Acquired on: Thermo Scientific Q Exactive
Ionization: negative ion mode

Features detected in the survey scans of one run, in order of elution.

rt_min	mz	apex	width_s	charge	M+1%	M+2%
17.18	144.976	2.0e5	2	-	-	-
17.19	616.991	4.1e5	6	-	-	-
17.19	424.983	2.6e5	2	-	-	-
17.19	124.002	2.0e5	6	-	-	-
17.19	386.778	8.4e5	5	-	-	-
17.19	306.019	7.7e5	2	-	-	-
17.19	305.227	6.6e5	2	-	-	-
17.19	603.973	4.8e5	2	-	-	-
17.19	673.973	3.5e5	3	-	-	-
17.19	778.935	3.0e5	2	-	-	-
17.19	595.463	2.8e5	3	-	-	-
17.19	763.964	2.6e5	2	-	-	-
17.19	201.020	2.5e5	5	-	-	-
17.19	352.946	2.3e5	4	-	-	-
17.20	304.849	1.4e6	5	1	8	-
17.20	78.959	1.2e6	7	-	-	-
17.20	223.148	7.8e5	3	-	-	-
17.20	131.083	7.5e5	6	-	-	-
17.20	592.028	4.4e5	8	-	-	-
17.20	576.999	4.2e5	7	-	-	-
17.20	706.486	3.7e5	2	2	77	-
17.20	203.033	3.1e5	1	-	-	-
17.20	595.491	3.0e5	2	-	-	-
17.20	118.970	6.9e5	23	-	-	-
17.20	362.982	4.0e5	4	-	-	-
17.20	183.014	3.8e5	5	-	-	-
17.20	282.976	2.7e5	5	-	-	-
17.21	606.971	5.1e5	3	-	-	-
17.21	444.985	2.9e5	2	-	-	-
17.21	710.976	2.7e5	2	-	-	-
17.21	156.006	2.5e5	2	-	-	-
17.22	860.996	5.8e5	8	-	-	-
17.22	740.978	5.6e5	17	-	-	-
17.22	386.737	4.2e5	3	-	-	-
17.22	468.698	3.1e5	6	-	-	-
17.22	412.992	3.0e5	5	-	-	-
17.22	505.473	2.7e5	5	-	-	-
17.22	766.956	2.4e5	6	-	-	-
17.23	840.970	4.8e5	2	-	-	-
17.23	280.979	4.3e5	10	-	-	-
17.23	630.959	3.3e5	2	-	-	-
17.23	443.996	3.2e5	5	-	-	-
17.23	715.541	3.1e5	2	-	-	-
17.23	226.028	3.1e5	2	-	-	-
17.23	587.976	2.8e5	3	-	-	-
17.23	858.511	2.4e5	2	-	-	-
17.23	644.975	5.8e5	4	-	-	-
17.23	521.970	4.9e5	4	-	-	-
17.23	647.972	3.5e5	4	-	-	-
17.23	893.953	2.6e5	3	-	-	-
17.23	797.543	2.6e5	4	-	-	-
17.23	606.943	2.6e5	3	-	-	-
17.23	156.005	2.5e5	13	-	-	-
17.24	347.021	6.4e5	18	-	-	-
17.24	942.940	4.3e5	2	-	-	-
17.24	307.998	3.8e5	2	-	-	-
17.24	263.148	2.8e5	9	-	-	-
17.24	466.954	2.7e5	3	-	-	-
17.24	677.465	2.7e5	2	-	-	-
17.24	696.990	1.2e6	40	-	-	-
17.24	586.975	1.2e6	28	-	-	-
17.24	751.979	3.5e5	3	-	-	-
17.24	676.993	3.3e5	2	-	-	-
17.24	804.463	3.0e5	2	-	-	-
17.24	633.979	2.8e5	2	-	-	-
17.24	525.999	2.2e5	3	-	-	-
17.25	614.986	1.3e6	36	-	-	-
17.25	844.964	1.1e6	37	1	34	-
17.25	512.986	9.8e5	21	-	-	-
17.25	305.232	6.4e5	2	-	-	-
17.25	699.000	4.3e5	2	-	-	-
17.25	639.956	4.1e5	4	-	-	-
17.25	710.971	3.5e5	4	-	-	-
17.25	747.989	3.2e5	2	-	-	-
17.25	688.974	3.1e5	3	-	-	-
17.25	756.542	2.9e5	5	-	-	-
17.25	520.973	2.6e5	5	-	-	-
17.25	591.992	1.9e5	6	-	-	-
17.25	668.977	1.5e6	33	-	-	-
17.25	631.967	4.7e5	2	-	-	-
17.25	542.480	2.9e5	1	-	-	-
17.25	551.977	2.7e5	2	-	-	-
17.25	682.965	2.5e5	2	-	-	-
17.26	411.992	1.1e6	47	-	-	-
17.26	594.990	1.0e6	23	-	-	-
17.26	222.892	8.7e5	7	-	-	-
17.26	304.818	7.7e5	7	-	-	-
17.26	198.976	3.7e5	6	-	-	-
17.26	963.974	2.2e5	4	-	-	-
17.26	127.997	1.4e6	46	-	-	-
17.26	209.004	9.7e5	35	-	-	-
17.26	603.973	4.9e5	5	-	-	-
17.26	561.975	4.5e5	4	-	-	-
17.26	493.492	4.3e5	3	-	-	-
17.26	636.465	3.4e5	3	-	-	-
17.26	570.987	3.2e5	2	-	-	-
17.26	951.993	2.9e5	3	-	-	-
17.27	386.789	1.1e6	15	-	-	-
17.27	822.981	6.2e5	16	-	-	-
17.27	669.479	6.2e5	6	-	-	-
17.27	833.485	6.0e5	3	-	-	-
17.27	914.986	5.2e5	3	-	-	-
17.27	904.983	3.4e5	3	-	-	-
17.27	447.967	2.9e5	2	-	-	-
17.27	180.933	2.8e5	9	-	-	-
17.27	179.976	2.8e5	3	-	-	-
17.27	805.029	2.8e5	4	-	-	-
17.27	529.986	2.5e5	4	-	-	-
17.27	870.493	2.4e5	3	-	-	-
17.27	262.878	2.4e5	4	-	-	-
17.27	886.467	2.3e5	3	-	-	-
17.27	387.259	2.3e5	2	-	-	-
17.27	139.730	2.0e5	4	-	-	-
17.27	223.148	8.4e5	4	-	-	-
17.27	717.967	7.7e5	2	2	63	-
17.27	305.227	7.2e5	3	-	-	-
17.27	587.476	5.5e5	6	-	-	-
17.27	223.122	4.8e5	2	-	-	-
17.27	602.976	4.6e5	2	-	-	-
17.27	615.957	4.4e5	1	-	-	-
17.27	387.318	4.1e5	3	-	-	-
17.27	305.186	3.8e5	2	-	-	-
17.27	156.998	3.4e5	3	-	-	-
17.27	967.967	3.0e5	3	-	-	-
17.27	688.945	2.9e5	5	-	-	-
17.27	276.950	2.6e5	3	-	-	-
17.27	550.628	2.5e5	16	-	-	-
17.28	956.488	2.5e5	7	-	-	-
17.28	562.972	4.3e5	5	-	-	-
17.28	570.959	3.3e5	3	-	-	-
17.28	927.967	2.8e5	2	-	-	-
17.28	735.506	2.7e5	4	-	-	-
17.29	468.713	4.8e5	11	-	-	-
17.29	429.024	4.3e5	2	-	-	-
17.29	792.483	5.6e5	3	-	-	-
17.29	522.012	3.0e5	2	-	-	-
17.29	537.017	3.0e5	6	-	-	-
17.29	358.954	2.6e5	2	-	-	-
17.30	665.984	4.2e5	3	-	-	-
17.30	674.038	4.0e5	2	-	-	-
17.30	591.970	3.9e5	2	-	-	-
17.30	412.992	3.6e5	3	-	-	-
17.30	633.980	3.0e5	2	-	-	-
17.30	944.508	2.9e5	4	-	-	-
17.30	853.948	2.1e5	4	-	-	-
17.30	809.524	5.4e5	2	-	-	-
17.30	706.487	5.0e5	7	-	-	-
17.30	770.948	3.6e5	4	-	-	-
17.30	756.981	3.1e5	5	-	-	-
17.31	685.977	3.8e5	7	-	-	-
17.31	858.511	2.6e5	2	-	-	-
17.31	729.976	2.5e5	9	-	-	-
17.31	862.506	5.0e5	2	2	72	-
17.31	676.993	3.5e5	1	-	-	-
17.32	82.003	6.9e5	14	-	-	-
17.32	554.490	3.9e5	5	-	-	-
17.32	800.471	3.7e5	4	-	-	-
17.32	811.949	3.4e5	2	-	-	-
17.32	759.966	3.3e5	3	-	-	-
17.32	140.888	1.1e6	19	-	-	-
17.32	305.226	7.5e5	5	-	-	-
17.32	546.474	3.4e5	6	-	-	-
17.33	106.041	5.8e5	2	-	-	-
17.33	451.988	3.8e5	4	-	-	-
17.33	636.017	3.7e5	15	-	-	-
17.33	710.971	3.5e5	3	-	-	-
17.33	365.964	3.3e5	6	-	-	-
17.33	258.987	3.3e5	2	-	-	-
17.33	932.528	2.9e5	3	-	-	-
17.33	488.984	2.9e5	6	-	-	-
17.33	845.464	2.9e5	4	-	-	-
17.33	669.979	2.7e5	2	-	-	-
17.33	747.487	6.7e5	3	-	-	-
17.33	710.481	6.2e5	4	-	-	-
17.33	455.014	5.9e5	8	-	-	-
17.33	721.959	4.9e5	2	-	-	-
17.33	788.990	3.2e5	5	-	-	-
17.34	602.977	5.3e5	2	-	-	-
17.34	616.998	5.3e5	2	-	-	-
17.34	759.469	3.6e5	2	-	-	-
17.34	97.027	3.4e5	2	-	-	-
17.34	494.995	3.3e5	5	-	-	-
17.34	386.732	4.8e5	5	-	-	-
17.34	606.999	4.6e5	4	-	-	-
17.34	286.974	4.2e5	3	-	-	-
17.34	713.971	4.0e5	3	-	-	-
17.34	636.995	2.8e5	6	-	-	-
17.34	893.953	2.6e5	5	-	-	-
17.34	696.933	2.5e5	8	-	-	-
17.34	98.976	1.9e5	11	-	-	-
17.35	222.892	8.7e5	2	-	-	-
17.35	304.818	7.8e5	2	-	-	-
17.35	594.962	5.4e5	3	-	-	-
17.35	659.002	4.7e5	3	-	-	-
17.35	534.981	3.3e5	2	-	-	-
17.35	468.696	2.5e5	3	-	-	-
17.35	750.981	1.4e6	31	-	-	-
17.35	390.034	6.1e5	6	-	-	-
17.35	198.976	4.7e5	2	-	-	-
17.35	741.006	4.1e5	4	-	-	-
17.35	767.982	3.5e5	2	-	-	-
17.35	645.477	3.0e5	3	-	-	-
17.36	914.986	6.6e5	4	-	-	-
17.36	628.477	5.7e5	8	-	-	-
17.36	781.003	4.5e5	3	-	-	-
17.36	606.972	3.5e5	5	-	-	-
17.36	471.985	3.2e5	3	-	-	-
17.36	882.474	2.9e5	2	-	-	-
17.36	548.957	2.5e5	4	-	-	-
17.36	919.981	3.9e5	3	-	-	-
17.36	630.959	3.1e5	2	-	-	-
17.36	851.026	2.8e5	5	-	-	-
17.37	817.510	5.0e5	2	2	49	-
17.37	583.482	5.0e5	5	-	-	-
17.37	513.488	3.5e5	4	-	-	-
17.37	424.983	3.2e5	4	-	-	-
17.37	226.028	3.2e5	3	-	-	-
17.37	183.014	2.8e5	6	-	-	-
17.37	223.151	6.7e5	3	-	-	-
17.37	128.005	3.5e5	6	-	-	-
17.37	810.025	3.3e5	5	-	-	-
17.38	669.479	6.0e5	2	-	-	-
17.38	944.007	5.9e5	5	-	-	-
17.38	141.967	4.9e5	8	-	-	-
17.38	624.984	4.1e5	2	-	-	-
17.38	554.991	3.5e5	5	-	-	-
17.38	444.985	2.9e5	3	-	-	-
17.38	718.965	2.8e5	1	-	-	-
17.38	688.975	2.3e5	8	-	-	-
17.38	926.967	9.5e5	30	-	-	-
17.38	562.972	4.7e5	9	-	-	-
17.38	509.987	2.6e5	10	-	-	-
17.39	529.987	3.4e5	2	-	-	-
17.39	591.993	2.0e5	4	-	-	-
17.39	553.989	1.1e6	26	-	-	-
17.39	769.023	4.0e5	4	-	-	-
17.39	874.485	3.9e5	5	-	-	-
17.39	808.983	1.8e5	5	-	-	-
17.40	373.011	9.8e5	40	-	-	-
17.40	881.972	4.8e5	2	-	-	-
17.40	803.963	4.4e5	5	-	-	-
17.40	520.974	2.8e5	1	-	-	-
17.40	210.000	2.8e5	13	-	-	-
17.40	659.978	2.7e5	4	-	-	-
17.40	766.956	2.6e5	2	-	-	-
17.40	181.035	2.2e5	2	-	-	-
17.40	688.945	4.0e5	2	-	-	-
17.40	180.042	3.3e5	8	-	-	-
17.41	305.227	7.7e5	2	-	-	-
17.41	591.970	5.0e5	2	-	-	-
17.41	756.542	4.9e5	4	-	-	-
17.41	387.316	4.4e5	2	-	-	-
17.41	942.940	4.0e5	3	-	-	-
17.41	443.996	3.8e5	2	-	-	-
17.41	911.997	3.4e5	2	-	-	-
17.41	829.990	3.3e5	4	-	-	-
17.41	155.033	1.7e5	5	-	-	-
17.41	143.023	1.0e6	46	-	-	-
17.41	617.000	6.4e5	4	-	-	-
17.41	542.480	2.9e5	2	-	-	-
17.41	124.002	2.5e5	2	-	-	-
17.41	101.061	1.7e5	6	-	-	-
17.42	635.992	6.0e5	7	-	-	-
17.42	899.513	5.0e5	2	-	-	-
17.42	565.970	4.8e5	3	-	-	-
17.42	860.939	3.3e5	4	-	-	-
17.42	927.968	3.2e5	4	-	-	-
17.42	788.990	3.2e5	1	-	-	-
17.42	595.491	3.1e5	3	-	-	-
17.42	973.026	3.1e5	2	-	-	-
17.42	807.957	3.0e5	7	-	-	-
17.42	859.012	3.0e5	2	-	-	-
17.42	605.017	2.6e5	4	-	-	-
17.43	304.817	7.9e5	1	-	-	-
17.43	469.353	6.4e5	24	-	-	-
17.43	576.973	3.5e5	2	-	-	-
17.43	928.031	3.5e5	2	-	-	-
17.43	157.054	2.9e5	12	-	-	-
17.43	447.967	2.7e5	2	-	-	-
17.43	196.983	4.2e5	5	-	-	-
17.43	944.508	4.2e5	4	-	-	-
17.43	650.988	4.0e5	4	-	-	-
17.43	624.974	3.4e5	2	-	-	-
17.43	756.979	3.1e5	3	-	-	-
17.44	387.269	1.4e6	24	-	-	-
17.44	881.972	5.2e5	3	2	57	-
17.44	598.955	4.5e5	5	-	-	-
17.44	712.963	4.0e5	7	-	-	-
17.44	551.445	3.6e5	10	-	-	-
17.44	553.960	3.0e5	3	-	-	-
17.44	424.982	2.8e5	2	-	-	-
17.44	893.954	2.6e5	3	-	-	-
17.44	469.419	1.7e5	4	-	-	-
17.44	223.149	8.9e5	2	-	-	-
17.44	139.730	3.0e5	5	-	-	-
17.44	662.011	2.8e5	2	-	-	-
17.45	142.074	7.8e5	14	-	-	-
17.45	142.321	3.3e5	6	-	-	-
17.45	736.008	2.7e5	2	-	-	-
17.45	781.005	6.1e5	2	-	-	-
17.45	694.506	5.1e5	2	-	-	-
17.45	645.476	3.2e5	2	-	-	-
17.45	877.976	2.7e5	8	-	-	-
17.45	823.012	2.5e5	9	-	-	-
17.45	636.043	2.1e5	9	-	-	-
17.46	222.892	9.7e5	4	-	-	-
17.46	770.947	4.9e5	6	-	-	-
17.46	729.974	2.6e5	2	-	-	-
17.46	493.995	1.2e6	45	-	-	-
17.46	610.970	1.1e6	43	-	-	-
17.46	510.025	1.0e6	39	-	-	-
17.46	304.818	8.3e5	3	-	-	-
17.46	417.322	3.3e5	6	-	-	-
17.46	652.962	3.3e5	10	-	-	-
17.46	963.974	3.2e5	3	-	-	-
17.46	940.012	3.2e5	9	-	-	-
17.46	674.976	2.4e5	2	-	-	-
17.47	635.963	5.8e5	8	-	-	-
17.47	955.988	4.7e5	2	-	-	-
17.47	973.028	3.5e5	2	2	105	-
17.47	891.527	5.0e5	3	-	-	-
17.47	561.976	4.6e5	6	-	-	-
17.47	583.981	3.4e5	2	-	-	-
17.47	695.006	3.1e5	5	-	-	-
17.47	306.197	2.8e5	11	-	-	-
17.48	942.940	4.4e5	2	-	-	-
17.48	595.491	4.0e5	1	-	-	-
17.48	412.992	3.3e5	2	-	-	-
17.48	125.993	2.8e5	5	-	-	-
17.48	636.994	2.5e5	2	-	-	-
17.48	451.989	3.6e5	2	-	-	-
17.48	721.959	2.9e5	3	-	-	-
17.49	82.003	5.9e5	4	-	-	-
17.49	755.975	5.4e5	4	-	-	-
17.49	429.023	5.1e5	2	-	-	-
17.49	144.025	5.0e5	4	-	-	-
17.49	646.018	4.7e5	8	-	-	-
17.49	706.985	3.9e5	3	-	-	-
17.49	792.982	3.8e5	2	-	-	-
17.49	915.486	3.7e5	4	-	-	-
17.49	744.014	3.0e5	2	-	-	-
17.49	180.932	2.6e5	10	-	-	-
17.49	922.973	4.3e5	7	-	-	-
17.49	911.493	4.1e5	5	-	-	-
17.49	612.504	3.2e5	2	-	-	-
17.49	987.011	3.2e5	2	-	-	-
17.49	952.494	2.9e5	5	-	-	-
17.50	223.148	9.2e5	5	-	-	-
17.50	106.041	8.3e5	2	-	-	-
17.50	305.228	8.2e5	5	-	-	-
17.50	747.488	6.4e5	3	-	-	-
17.50	769.022	5.9e5	2	-	-	-
17.50	387.319	4.5e5	5	-	-	-
17.50	920.547	2.9e5	2	-	-	-
17.50	849.984	2.8e5	4	-	-	-
17.50	636.495	2.8e5	2	-	-	-
17.50	630.960	2.8e5	2	-	-	-
17.50	447.967	2.6e5	4	-	-	-
17.50	776.510	6.3e5	2	-	-	-
17.50	774.976	3.7e5	5	-	-	-
17.50	795.975	3.6e5	7	-	-	-
17.50	874.989	3.1e5	2	-	-	-
17.50	553.959	2.7e5	2	-	-	-
17.51	575.495	1.3e6	33	-	-	-
17.51	840.970	6.4e5	3	-	-	-
17.51	504.971	5.0e5	2	-	-	-
17.51	870.492	4.2e5	3	-	-	-
17.51	673.028	4.0e5	7	-	-	-
17.51	606.942	3.2e5	2	-	-	-
17.51	592.973	3.0e5	1	-	-	-
17.51	944.007	6.7e5	13	-	-	-
17.51	576.998	4.9e5	2	-	-	-
17.51	920.047	4.5e5	1	-	-	-
17.51	701.992	3.1e5	4	-	-	-
17.52	692.974	8.5e5	32	-	-	-
17.52	817.009	8.0e5	16	-	-	-
17.52	717.017	4.8e5	4	-	-	-
17.52	942.941	4.0e5	2	-	-	-
17.52	736.008	3.6e5	2	-	-	-
17.52	633.539	2.5e5	4	-	-	-
17.52	386.786	1.5e6	12	-	-	-
17.52	616.497	1.4e6	29	-	-	-
17.52	468.708	6.7e5	12	-	-	-
17.52	919.983	5.1e5	4	-	-	-
17.52	756.980	2.9e5	3	-	-	-
17.52	779.964	2.7e5	3	-	-	-
17.53	389.006	5.4e5	2	-	-	-
17.53	788.989	3.9e5	2	-	-	-
17.53	550.620	3.5e5	6	-	-	-
17.53	810.025	3.1e5	2	-	-	-
17.53	563.013	1.2e6	16	2	35	-
17.53	885.965	5.7e5	3	-	-	-
17.53	603.974	5.4e5	2	-	-	-
17.53	336.971	5.0e5	6	-	-	-
17.53	262.877	2.8e5	5	-	-	-
17.53	811.949	1.8e5	3	-	-	-
17.54	141.235	6.6e5	2	-	-	-
17.54	723.025	4.8e5	2	-	-	-
17.54	471.985	3.7e5	2	-	-	-
17.54	897.498	3.6e5	34	-	-	-
